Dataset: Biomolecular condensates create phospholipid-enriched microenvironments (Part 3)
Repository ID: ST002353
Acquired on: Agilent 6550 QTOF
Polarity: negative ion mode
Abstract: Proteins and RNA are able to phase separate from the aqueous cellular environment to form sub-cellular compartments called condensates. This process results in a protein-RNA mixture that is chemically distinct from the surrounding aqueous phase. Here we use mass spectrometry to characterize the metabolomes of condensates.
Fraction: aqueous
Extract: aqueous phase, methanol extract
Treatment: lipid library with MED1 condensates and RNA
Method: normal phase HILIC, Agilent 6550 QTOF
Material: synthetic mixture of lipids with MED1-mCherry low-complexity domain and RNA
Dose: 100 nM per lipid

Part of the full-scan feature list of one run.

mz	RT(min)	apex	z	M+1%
242.986	14.58	2.6e4	-	-
487.050	15.19	2.3e4	-	-
607.132	15.45	2.3e4	-	-
487.050	15.64	2.7e4	-	-
242.986	15.65	2.4e4	-	-
607.132	16.08	2.5e4	-	-
333.039	16.30	2.4e4	-	-
316.044	16.31	3.2e4	-	-
289.524	16.36	2.5e4	-	-
484.879	16.58	2.5e4	-	-
272.937	16.93	2.7e4	-	-
123.043	17.01	2.6e4	-	-
261.073	17.07	2.5e4	-	-
283.264	17.36	2.8e4	-	-
405.159	17.36	2.8e4	1	25
419.174	17.36	1.0e4	-	-
304.115	17.36	9.7e3	-	-
337.900	17.36	5.8e3	-	-
340.001	17.37	2.1e4	-	-
325.168	17.37	1.2e4	-	-
311.176	17.37	1.1e4	-	-
341.000	17.37	9.6e3	-	-
257.139	17.37	9.2e3	-	-
231.175	17.37	9.0e3	-	-
234.004	17.37	7.6e3	-	-
418.031	17.37	7.4e3	-	-
295.183	17.37	6.0e3	-	-
453.999	17.39	1.9e4	1	27
156.029	17.39	8.6e3	-	-
34.968	17.39	6.6e3	-	-
279.160	17.39	5.4e3	-	-
127.077	17.41	2.8e4	-	-
227.092	17.41	1.1e4	-	-
295.156	17.41	8.8e3	-	-
277.146	17.41	7.6e3	-	-
143.072	17.41	6.8e3	-	-
327.181	17.41	5.7e3	-	-
139.997	17.41	5.7e3	-	-
170.083	17.42	1.4e4	-	-
182.987	17.42	5.6e3	-	-
209.934	17.42	5.2e3	-	-
396.869	17.42	4.2e3	-	-
210.932	17.44	2.3e4	-	-
116.928	17.44	1.8e4	-	-
130.995	17.44	8.3e3	-	-
467.140	17.45	2.9e4	1	29
497.151	17.45	2.6e4	1	38
168.989	17.45	1.3e4	-	-
73.029	17.45	1.3e4	-	-
481.155	17.45	8.6e3	1	40
186.086	17.45	8.2e3	-	-
417.069	17.45	6.8e3	-	-
293.891	17.45	6.7e3	-	-
249.186	17.45	6.2e3	-	-
281.072	17.45	5.1e3	-	-
302.929	17.45	5.0e3	-	-
292.892	17.47	3.1e4	-	-
276.969	17.47	2.5e4	1	15
359.046	17.47	2.0e4	-	-
159.066	17.47	6.5e3	-	-
358.995	17.47	6.0e3	-	-
236.106	17.47	5.5e3	-	-
183.003	17.47	4.2e3	-	-
310.902	17.49	2.8e4	1	22
286.912	17.49	1.8e4	-	-
561.113	17.49	1.2e4	-	-
247.941	17.49	8.0e3	-	-
156.946	17.49	7.9e3	-	-
75.009	17.49	5.9e3	-	-
351.221	17.49	5.8e3	-	-
425.999	17.49	5.2e3	-	-
545.116	17.49	4.9e3	-	-
169.964	17.49	4.7e3	-	-
253.107	17.49	4.7e3	-	-
224.948	17.49	4.5e3	-	-
197.958	17.49	4.0e3	-	-
352.858	17.49	4.0e3	-	-
281.138	17.49	3.9e3	-	-
287.911	17.49	3.8e3	-	-
361.042	17.49	3.8e3	-	-
371.868	17.49	3.7e3	-	-
372.867	17.49	3.5e3	-	-
461.964	17.50	2.4e4	-	-
235.954	17.50	2.0e4	-	-
354.946	17.50	1.2e4	-	-
288.909	17.50	9.1e3	-	-
306.962	17.50	6.4e3	-	-
278.184	17.50	6.2e3	-	-
437.023	17.50	5.7e3	-	-
379.252	17.50	5.1e3	-	-
360.044	17.50	4.8e3	-	-
430.835	17.50	3.9e3	-	-
252.096	17.50	3.9e3	-	-
164.986	17.50	3.9e3	-	-
235.161	17.50	3.8e3	-	-
340.927	17.50	3.7e3	-	-
286.951	17.52	1.0e4	-	-
256.236	17.52	7.6e3	-	-
315.930	17.52	5.6e3	-	-
249.973	17.52	5.6e3	-	-
373.062	17.52	5.0e3	-	-
294.981	17.52	4.9e3	-	-
267.123	17.52	4.0e3	-	-
209.082	17.52	3.8e3	-	-
313.931	17.54	2.1e4	-	-
370.868	17.54	1.3e4	-	-
118.993	17.54	8.7e3	-	-
368.963	17.54	8.0e3	-	-
100.934	17.54	6.8e3	-	-
294.890	17.54	6.5e3	-	-
325.197	17.54	5.1e3	-	-
562.113	17.54	4.1e3	-	-
175.955	17.54	4.0e3	-	-
167.071	17.55	6.0e3	-	-
185.155	17.55	4.7e3	-	-
300.967	17.55	4.0e3	-	-
543.967	17.57	1.1e4	-	-
327.946	17.57	5.5e3	-	-
297.279	17.57	5.1e3	-	-
132.923	17.59	7.3e3	-	-
415.108	17.59	6.7e3	-	-
391.908	17.59	6.6e3	-	-
131.072	17.59	4.7e3	-	-
337.236	17.59	4.2e3	-	-
72.993	17.60	6.8e3	-	-
42.001	17.60	4.2e3	-	-
281.174	17.60	3.9e3	-	-
189.973	17.60	3.9e3	-	-
213.113	17.60	3.5e3	-	-
96.977	17.62	2.8e4	-	-
625.971	17.62	4.7e3	-	-
276.991	17.69	7.9e3	-	-
182.965	17.69	5.5e3	-	-
157.088	17.70	5.6e3	-	-
208.142	17.72	5.2e3	-	-
213.186	17.75	6.8e3	-	-
137.027	17.77	6.3e3	-	-
297.169	17.77	5.4e3	-	-
199.170	17.79	1.2e4	-	-
311.172	17.80	5.8e3	-	-
306.962	17.80	5.4e3	-	-
197.081	17.85	6.0e3	-	-
183.033	17.87	6.0e3	-	-
219.103	17.90	8.8e3	-	-
120.960	17.90	6.7e3	-	-
194.090	17.95	6.4e3	-	-
653.405	17.95	5.8e3	-	-
359.034	17.97	6.7e3	-	-
336.050	17.98	1.8e4	-	-
225.024	17.98	7.8e3	-	-
240.133	18.00	9.6e3	-	-
395.243	18.00	7.3e3	-	-
375.178	18.02	6.3e3	-	-
390.036	18.03	1.7e4	-	-
113.993	18.03	9.7e3	-	-
315.066	18.03	7.7e3	-	-
224.023	18.07	3.2e4	-	-
655.420	18.07	1.1e4	-	-
603.037	18.07	9.2e3	-	-
137.027	18.07	6.5e3	-	-
685.040	18.07	5.9e3	-	-
247.940	18.08	6.8e3	-	-
277.028	18.10	1.1e4	-	-
427.016	18.10	7.5e3	-	-
391.173	18.12	1.7e4	-	-
440.948	18.12	1.3e4	-	-
349.063	18.13	2.8e4	-	-
521.035	18.13	2.1e4	-	-
249.149	18.13	1.2e4	-	-
120.960	18.13	5.7e3	-	-
127.001	18.15	2.5e4	-	-
181.009	18.15	2.1e4	-	-
551.031	18.15	1.6e4	-	-
195.025	18.15	1.4e4	-	-
440.035	18.15	7.1e3	-	-
295.156	18.17	6.5e3	-	-
251.129	18.18	3.6e4	-	-
513.068	18.18	7.2e3	-	-
197.081	18.18	6.2e3	-	-
190.999	18.20	1.0e4	-	-
504.996	18.20	9.1e3	-	-
258.989	18.22	1.0e4	-	-
265.144	18.23	1.5e4	-	-
431.065	18.23	1.3e4	-	-
183.064	18.23	1.0e4	-	-
418.967	18.23	8.0e3	-	-
252.133	18.23	7.6e3	-	-
522.951	18.23	7.5e3	-	-
422.994	18.25	1.1e4	-	-
263.012	18.27	1.8e4	-	-
336.964	18.27	1.5e4	-	-
83.011	18.27	8.9e3	-	-
307.027	18.27	8.6e3	-	-
340.993	18.28	1.7e4	-	-
265.109	18.32	1.2e4	-	-
268.978	18.32	8.2e3	-	-
470.032	18.32	7.0e3	-	-
253.144	18.35	2.1e4	-	-
236.141	18.35	1.9e4	-	-
194.090	18.36	7.5e3	-	-
